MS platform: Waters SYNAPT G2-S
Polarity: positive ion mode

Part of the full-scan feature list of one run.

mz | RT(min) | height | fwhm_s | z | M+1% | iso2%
74.097 | 12.05 | 2.3e3 | 55 | - | - | -
261.148 | 12.13 | 2.0e3 | 35 | - | - | -
565.855 | 12.18 | 2.1e3 | 38 | - | - | -
182.063 | 12.18 | 2.1e3 | 46 | - | - | -
602.522 | 12.18 | 2.1e3 | 55 | - | - | -
701.533 | 12.28 | 2.5e3 | 49 | - | - | -
778.046 | 12.33 | 2.6e3 | 113 | - | - | -
651.470 | 12.33 | 2.1e3 | 73 | - | - | -
460.278 | 12.33 | 2.0e3 | 58 | - | - | -
648.440 | 12.38 | 2.4e3 | 29 | - | - | -
616.499 | 12.38 | 2.4e3 | 67 | - | - | -
749.038 | 12.38 | 2.2e3 | 58 | - | - | -
311.314 | 12.38 | 2.1e3 | 32 | - | - | -
312.167 | 12.43 | 2.1e3 | 23 | - | - | -
717.467 | 12.43 | 2.1e3 | 32 | - | - | -
632.472 | 12.49 | 3.0e3 | 93 | - | - | -
195.149 | 12.49 | 2.2e3 | 64 | - | - | -
118.123 | 12.54 | 2.4e3 | 209 | - | - | -
727.952 | 12.54 | 2.2e3 | 40 | - | - | -
121.040 | 12.61 | 2.8e3 | 232 | - | - | -
327.229 | 12.61 | 2.5e3 | 226 | - | - | -
303.232 | 12.61 | 2.3e3 | 26 | - | - | -
360.324 | 12.61 | 2.1e3 | 17 | - | - | -
604.526 | 12.72 | 2.7e3 | 61 | - | - | -
516.302 | 12.72 | 2.3e3 | 32 | - | - | -
133.101 | 12.72 | 2.2e3 | 23 | - | - | -
600.468 | 12.72 | 2.1e3 | 32 | - | - | -
309.204 | 12.77 | 4.1e3 | 244 | - | - | -
713.973 | 12.77 | 2.3e3 | 35 | - | - | -
393.209 | 12.77 | 2.1e3 | 17 | - | - | -
453.211 | 12.77 | 2.0e3 | 26 | - | - | -
601.876 | 12.82 | 2.5e3 | 218 | - | - | -
503.309 | 12.82 | 2.4e3 | 81 | - | - | -
133.068 | 12.87 | 2.4e3 | 232 | - | - | -
104.107 | 12.87 | 2.3e3 | 23 | - | - | -
174.128 | 12.92 | 2.2e3 | 46 | - | - | -
344.228 | 13.15 | 2.8e3 | 567 | - | - | -
569.433 | 13.40 | 4.3e3 | 46 | - | - | -
619.471 | 13.45 | 5.7e3 | 142 | - | - | -
580.430 | 13.45 | 4.5e3 | 254 | - | - | -
778.046 | 13.45 | 4.3e3 | 18 | - | - | -
501.338 | 13.45 | 3.4e3 | 247 | - | - | -
835.584 | 13.50 | 6.0e3 | 58 | 2 | 90 | -
920.687 | 13.50 | 5.9e3 | 26 | - | - | -
1140.821 | 13.50 | 5.8e3 | 20 | - | - | -
1008.740 | 13.50 | 5.5e3 | 26 | - | - | -
1052.767 | 13.50 | 5.5e3 | 26 | - | - | -
1096.794 | 13.50 | 5.2e3 | 29 | - | - | -
691.960 | 13.50 | 5.1e3 | 26 | 2 | 89 | -
1184.846 | 13.50 | 4.8e3 | 20 | - | - | -
857.603 | 13.50 | 4.6e3 | 26 | - | - | -
596.598 | 13.50 | 4.5e3 | 43 | - | - | -
491.373 | 13.50 | 4.2e3 | 119 | - | - | -
616.959 | 13.58 | 5.7e3 | 23 | 2 | 75 | -
788.608 | 13.58 | 5.7e3 | 32 | - | - | -
876.660 | 13.58 | 5.6e3 | 29 | - | - | -
832.633 | 13.58 | 5.4e3 | 35 | - | - | -
673.487 | 13.58 | 5.4e3 | 29 | - | - | -
669.947 | 13.58 | 5.3e3 | 26 | 2 | 79 | -
503.323 | 13.58 | 5.2e3 | 61 | - | - | -
628.954 | 13.58 | 5.2e3 | 26 | 2 | 103 | -
629.510 | 13.58 | 5.1e3 | 81 | - | - | -
647.934 | 13.58 | 4.9e3 | 52 | 2 | 77 | -
744.580 | 13.58 | 4.8e3 | 61 | - | - | -
529.371 | 13.58 | 4.6e3 | 267 | - | - | -
625.921 | 13.58 | 4.6e3 | 29 | - | - | -
606.942 | 13.63 | 5.6e3 | 29 | 2 | 115 | -
656.540 | 13.63 | 5.0e3 | 58 | - | - | -
651.473 | 13.63 | 4.5e3 | 52 | - | - | -
906.687 | 13.63 | 4.4e3 | 32 | - | - | -
528.405 | 13.63 | 4.2e3 | 122 | - | - | -
700.560 | 13.63 | 4.0e3 | 20 | - | - | -
714.588 | 13.63 | 3.9e3 | 23 | - | - | -
141.164 | 13.68 | 5.4e3 | 41 | - | - | -
268.263 | 13.68 | 5.2e3 | 730 | - | - | -
261.148 | 13.68 | 4.3e3 | 26 | - | - | -
606.462 | 13.68 | 3.7e3 | 20 | - | - | -
596.508 | 13.73 | 5.4e3 | 32 | - | - | -
449.363 | 13.73 | 4.3e3 | 12 | - | - | -
293.175 | 13.78 | 5.3e3 | 44 | - | - | -
327.253 | 13.78 | 5.2e3 | 72 | - | - | -
421.329 | 13.78 | 4.0e3 | 29 | - | - | -
226.216 | 13.83 | 4.3e3 | 21 | - | - | -
612.555 | 13.83 | 4.2e3 | 18 | - | - | -
564.644 | 13.88 | 5.7e3 | 35 | - | - | -
451.342 | 13.88 | 5.5e3 | 70 | - | - | -
447.346 | 13.88 | 5.2e3 | 41 | - | - | -
696.576 | 13.88 | 4.9e3 | 49 | - | - | -
411.348 | 13.88 | 4.8e3 | 20 | - | - | -
743.578 | 13.88 | 4.7e3 | 55 | - | - | -
491.373 | 13.88 | 4.3e3 | 14 | - | - | -
652.585 | 13.88 | 4.3e3 | 12 | - | - | -
477.303 | 13.88 | 3.6e3 | 18 | - | - | -
785.575 | 13.93 | 5.5e3 | 58 | - | - | -
680.483 | 13.93 | 5.5e3 | 67 | - | - | -
769.602 | 13.93 | 5.2e3 | 61 | - | - | -
640.621 | 13.93 | 4.3e3 | 23 | - | - | -
453.395 | 13.93 | 4.1e3 | 32 | - | - | -
352.321 | 13.93 | 3.8e3 | 46 | - | - | -
682.633 | 13.98 | 4.8e3 | 44 | - | - | -
